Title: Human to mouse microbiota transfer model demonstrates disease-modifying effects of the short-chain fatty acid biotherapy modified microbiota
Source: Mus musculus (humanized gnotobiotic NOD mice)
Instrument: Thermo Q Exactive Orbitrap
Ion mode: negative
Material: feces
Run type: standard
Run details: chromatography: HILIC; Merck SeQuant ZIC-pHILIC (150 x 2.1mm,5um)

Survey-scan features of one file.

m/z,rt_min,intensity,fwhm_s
292.1918,27.44,1.2e6,18
235.1702,27.44,9.1e5,23
381.2030,27.44,5.3e5,20
495.3230,27.44,5.0e5,20
233.1545,27.44,4.6e5,22
241.2174,27.44,4.1e5,39
276.1968,27.44,3.9e5,20
713.4733,27.44,3.5e5,46
699.4778,27.44,3.4e5,59
512.3452,27.44,2.8e5,17
115.0763,27.44,2.1e5,34
239.0673,27.44,2.1e5,17
255.2328,27.46,2.3e7,39
451.3285,27.46,1.7e7,50
225.1607,27.46,1.1e7,26
740.4988,27.46,4.0e6,74
487.3054,27.46,3.0e6,55
281.2485,27.46,1.1e6,33
114.9362,27.46,6.0e5,106
261.1372,27.46,3.5e5,13
490.8736,27.46,2.5e5,17
738.5120,27.46,1.7e5,17
677.4961,27.47,6.2e6,63
515.3279,27.47,3.2e6,76
473.3105,27.47,6.9e5,66
250.1447,27.47,5.2e5,41
167.0578,27.47,3.3e5,30
120.9722,27.47,2.7e5,21
492.8708,27.47,1.9e5,22
513.3288,27.49,1.1e7,42
279.2329,27.49,3.0e5,29
269.2484,27.49,2.9e5,30
299.2591,27.49,2.8e5,29
762.4797,27.49,2.5e5,41
207.1501,27.49,2.1e5,19
325.1842,27.49,1.9e5,29
226.1643,27.50,1.4e6,28
453.3346,27.50,8.1e5,47
160.0767,27.50,2.3e5,17
126.9049,27.50,2.1e5,15
213.0557,27.50,1.9e5,23
154.0873,27.50,1.9e5,31
200.1736,27.52,2.9e5,27
198.0593,27.52,1.7e5,16
679.5023,27.55,6.7e5,50
742.5027,27.55,2.3e5,71
133.0657,27.55,2.2e5,21
474.3137,27.55,1.9e5,39
227.2015,27.56,9.9e6,41
739.4973,27.56,7.7e6,60
205.1596,27.56,1.2e6,21
263.1294,27.56,1.7e5,30
489.3029,27.58,1.1e6,47
516.3303,27.58,6.3e5,77
761.4774,27.58,4.5e5,67
103.0400,27.58,3.0e5,105
700.4811,27.58,1.8e5,29
159.0846,27.59,2.9e5,17
96.9599,27.59,2.3e5,29
145.1233,27.59,2.0e5,19
91.0220,27.61,2.3e5,35
255.2779,27.61,1.9e5,6
490.3060,27.63,3.1e5,37
309.1736,27.63,2.5e5,38
265.1477,27.64,7.7e5,43
714.4754,27.64,1.7e5,30
94.9929,27.72,4.1e5,20
96.9599,27.81,2.6e5,15
248.9731,27.86,2.1e5,23
96.9599,27.93,1.8e5,15
106.0410,28.02,9.1e5,4
109.0405,28.02,1.9e5,4
106.0409,28.09,3.8e6,4
109.0406,28.09,8.5e5,4
132.0566,28.09,4.0e5,6
123.0563,28.09,2.0e5,9
97.0406,28.09,2.0e5,6
171.0669,28.09,2.0e5,7
157.0513,28.09,1.9e5,6
535.2883,28.10,1.3e6,56
533.2529,28.18,4.2e5,9
125.8997,28.18,3.6e5,48
531.2547,28.18,3.5e5,32
514.3251,28.23,1.2e7,76
94.9928,28.32,1.8e5,16
123.9020,28.37,5.6e5,54
116.9344,28.43,3.4e5,51
150.0018,28.66,1.3e6,19
167.9316,28.81,3.0e5,77
146.9659,29.03,1.6e6,94
106.0410,29.41,7.2e5,11
107.0361,31.08,1.8e5,6
